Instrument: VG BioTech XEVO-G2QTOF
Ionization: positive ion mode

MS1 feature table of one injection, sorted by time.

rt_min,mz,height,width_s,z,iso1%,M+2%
6.05,324.079,3.2e2,5,-,-,-
6.05,302.568,2.6e2,5,-,-,-
6.05,549.168,2.0e2,5,-,-,-
6.05,286.593,1.9e2,4,-,-,-
6.05,526.202,1.7e2,6,-,-,-
6.05,91.505,1.3e2,5,-,-,-
6.05,139.992,1.3e2,6,-,-,-
6.06,171.996,1.8e2,6,-,-,-
6.06,304.072,1.7e2,5,-,-,-
6.07,527.201,1.5e2,5,-,-,-
6.08,130.009,2.4e2,5,-,-,-
6.08,151.112,1.6e2,7,-,-,-
6.08,212.134,1.2e2,3,-,-,-
6.09,133.101,2.3e2,6,-,-,-
6.09,171.147,1.3e2,15,-,-,-
6.09,546.206,1.6e2,3,-,-,-
6.09,610.183,1.1e2,3,-,-,-
6.10,143.041,1.6e2,8,-,-,-
6.10,156.991,1.4e2,6,-,-,-
6.10,182.986,1.4e2,8,-,-,-
6.11,186.957,2.5e2,3,-,-,-
6.11,563.204,2.5e2,2,1,30,-
6.11,171.994,1.6e2,2,-,-,-
6.11,186.982,1.3e2,3,-,-,-
6.11,465.224,1.1e2,4,-,-,-
6.11,130.965,3.1e2,2,-,-,-
6.11,163.038,2.4e2,8,-,-,-
6.11,622.195,2.0e2,2,-,-,-
6.11,566.159,1.3e2,2,-,-,-
6.12,169.124,1.7e2,2,-,-,-
6.12,130.006,2.8e2,3,-,-,-
6.12,484.248,2.6e2,3,-,-,-
6.12,188.957,1.9e2,3,-,-,-
6.12,199.990,1.6e2,3,-,-,-
6.12,184.984,3.5e2,3,-,-,-
6.12,169.979,3.4e2,2,-,-,-
6.12,623.210,2.1e2,2,-,-,-
6.12,130.050,1.3e2,7,-,-,-
6.13,539.200,2.7e2,2,-,-,-
6.13,484.233,3.1e2,1,-,-,-
6.13,143.037,1.3e2,1,-,-,-
6.13,527.190,1.2e2,3,-,-,-
6.14,186.953,3.2e2,1,-,-,-
6.14,510.181,1.3e2,1,-,-,-
6.15,484.243,3.0e2,1,-,-,-
6.15,532.251,2.1e2,1,-,-,-
6.15,149.933,1.7e2,2,-,-,-
6.15,149.929,1.4e2,10,-,-,-
6.16,153.128,2.1e2,4,-,-,-
6.16,634.305,1.7e2,4,-,-,-
6.16,560.278,1.5e2,2,-,-,-
6.16,509.203,1.2e2,2,-,-,-
6.16,400.356,3.0e2,2,-,-,-
6.16,533.256,1.7e2,3,-,-,-
6.16,197.150,1.2e2,3,-,-,-
6.16,131.532,1.1e2,6,-,-,-
6.16,553.188,4.0e2,1,-,-,-
6.16,532.245,3.1e2,3,-,-,-
6.16,593.202,1.3e2,3,-,-,-
6.16,467.252,1.2e2,5,-,-,-
6.17,609.157,3.1e2,5,1,21,-
6.17,532.269,1.8e2,3,-,-,-
6.17,171.994,1.6e2,5,-,-,-
6.17,186.979,1.6e2,4,-,-,-
6.17,90.509,1.5e2,7,-,-,-
6.17,401.363,1.5e2,4,-,-,-
6.17,515.232,3.5e2,4,1,20,-
6.17,213.145,1.2e2,3,-,-,-
6.20,128.951,3.0e2,3,-,-,-
6.20,169.978,2.4e2,3,-,-,-
6.20,405.283,1.4e2,3,-,-,-
6.20,151.113,1.1e2,5,-,-,-
6.20,111.985,1.1e2,4,-,-,-
6.20,113.016,1.1e2,2,-,-,-
6.20,512.206,3.8e2,3,-,-,-
6.20,147.929,1.5e2,3,-,-,-
6.21,110.020,4.0e2,8,-,-,-
6.21,560.285,1.7e2,3,-,-,-
6.21,139.986,1.7e2,6,-,-,-
6.21,547.241,1.6e2,2,-,-,-
6.21,304.573,1.3e2,2,-,-,-
6.21,197.154,1.3e2,5,-,-,-
6.22,493.193,3.6e2,2,-,-,-
6.22,149.934,1.1e2,3,-,-,-
6.22,541.211,2.9e2,2,-,-,-
6.22,568.158,1.8e2,2,-,-,-
6.23,169.121,2.7e2,7,-,-,-
6.23,182.985,1.7e2,7,-,-,-
6.23,182.960,1.6e2,2,-,-,-
6.23,449.111,1.5e2,7,-,-,-
6.23,102.013,1.5e2,2,-,-,-
6.23,528.217,1.3e2,2,-,-,-
6.23,513.206,1.9e2,1,-,-,-
6.23,109.101,1.2e2,2,-,-,-
6.24,91.504,1.2e2,4,-,-,-
6.24,169.974,3.1e2,6,-,-,-
6.24,186.954,2.1e2,5,-,-,-
6.25,113.017,2.2e2,3,-,-,-
6.25,154.987,1.1e2,3,-,-,-
6.26,184.983,3.6e2,3,-,-,-
6.26,546.229,2.4e2,3,-,-,-
6.26,509.174,1.6e2,4,-,-,-
6.26,295.220,1.6e2,3,-,-,-
6.26,639.177,1.4e2,3,-,-,-
6.26,156.990,1.3e2,2,-,-,-
6.26,153.130,2.1e2,1,-,-,-
6.26,449.103,1.4e2,2,-,-,-
6.26,400.349,1.3e2,3,-,-,-
6.26,523.201,1.3e2,3,-,-,-
6.26,157.120,1.2e2,2,-,-,-
6.26,148.060,1.1e2,7,-,-,-
6.26,139.988,2.6e2,3,-,-,-
6.26,512.202,2.2e2,2,-,-,-
6.26,149.930,1.9e2,2,-,-,-
6.26,133.099,1.5e2,1,-,-,-
6.27,675.238,2.6e2,2,-,-,-
6.27,143.040,2.0e2,1,-,-,-
6.27,130.009,2.5e2,2,-,-,-
6.27,239.165,1.7e2,1,-,-,-
6.27,209.153,1.6e2,2,-,-,-
6.27,481.229,1.7e2,3,-,-,-
6.27,449.110,1.4e2,2,-,-,-
6.27,634.301,1.4e2,4,-,-,-
6.27,465.220,1.2e2,2,-,-,-
6.28,130.004,2.1e2,8,-,-,-
6.28,295.226,2.1e2,2,-,-,-
6.28,147.931,1.5e2,3,-,-,-
6.28,483.246,1.8e2,2,-,-,-
6.29,153.125,3.2e2,3,-,-,-
6.29,674.236,2.9e2,1,-,-,-
6.29,169.119,2.7e2,1,-,-,-
6.29,154.991,2.2e2,2,-,-,-
6.29,163.043,1.5e2,2,-,-,-
6.30,481.221,2.2e2,5,-,-,-
6.30,483.231,1.7e2,5,-,-,-
6.30,709.359,1.6e2,2,-,-,-
6.30,482.229,1.3e2,2,-,-,-
6.30,600.307,1.9e2,4,-,-,-
6.30,675.229,1.4e2,1,-,-,-
6.30,171.145,1.3e2,2,-,-,-
6.30,184.986,3.2e2,4,-,-,-
6.30,467.243,2.4e2,2,-,-,-
6.30,485.250,1.8e2,3,-,-,-
6.32,423.294,2.9e2,5,-,-,-
6.32,441.301,2.3e2,3,-,-,-
6.33,153.131,2.4e2,5,-,-,-
6.33,1071.434,2.2e2,5,-,-,-
6.33,130.967,1.9e2,4,-,-,-
6.33,571.244,1.4e2,5,-,-,-
6.33,130.052,1.4e2,5,-,-,-
6.33,128.951,2.5e2,6,-,-,-
6.33,526.207,1.7e2,5,-,-,-
6.36,303.564,3.8e2,3,-,-,-
6.36,1070.411,3.7e2,4,-,-,-
6.36,90.505,3.4e2,4,-,-,-
6.36,219.172,3.3e2,5,-,-,-
6.36,130.964,2.3e2,6,-,-,-
6.36,277.219,1.7e2,6,-,-,-
6.36,558.236,1.4e2,5,-,-,-
6.36,567.147,1.4e2,4,-,-,-
6.36,223.986,1.3e2,3,-,-,-
6.37,135.116,1.4e2,3,-,-,-
6.38,109.103,4.1e2,3,-,-,-
6.38,173.116,3.9e2,5,-,-,-
6.38,188.957,1.8e2,6,-,-,-
6.38,141.982,1.1e2,6,-,-,-
6.39,109.100,3.8e2,5,-,-,-
6.39,523.192,2.6e2,3,-,-,-
6.39,351.205,2.3e2,3,-,-,-
6.39,539.200,2.0e2,5,-,-,-
6.39,137.092,1.8e2,4,-,-,-
6.39,566.131,1.6e2,5,-,-,-
6.40,276.203,3.8e2,3,-,-,-
6.40,257.193,3.6e2,2,-,-,-
6.40,111.522,2.1e2,6,-,-,-
6.40,121.100,1.1e2,6,-,-,-
6.41,516.257,3.1e2,5,-,-,-
6.41,499.232,1.4e2,4,-,-,-
6.41,156.990,1.4e2,10,-,-,-
6.41,171.105,1.2e2,3,-,-,-
6.41,566.214,3.2e2,5,-,-,-
6.41,483.240,2.3e2,3,-,-,-
6.41,223.985,2.2e2,3,-,-,-
6.41,537.193,2.2e2,4,-,-,-
6.41,467.241,2.2e2,3,-,-,-
6.41,516.249,2.1e2,4,1,46,-
6.41,447.218,1.8e2,3,-,-,-
6.42,223.169,1.6e2,5,-,-,-
6.43,481.215,2.2e2,3,1,50,38
6.43,982.480,2.1e2,3,-,-,-
6.43,516.232,3.7e2,3,-,-,-
6.43,544.288,1.8e2,4,-,-,-
6.43,143.041,1.6e2,3,-,-,-
6.43,185.153,1.5e2,4,-,-,-
6.43,253.177,1.4e2,6,-,-,-
6.44,532.257,3.8e2,3,-,-,-
6.44,567.223,1.4e2,3,-,-,-
6.44,149.137,1.2e2,2,-,-,-
6.44,153.127,2.8e2,6,-,-,-
6.44,497.223,2.0e2,2,-,-,-
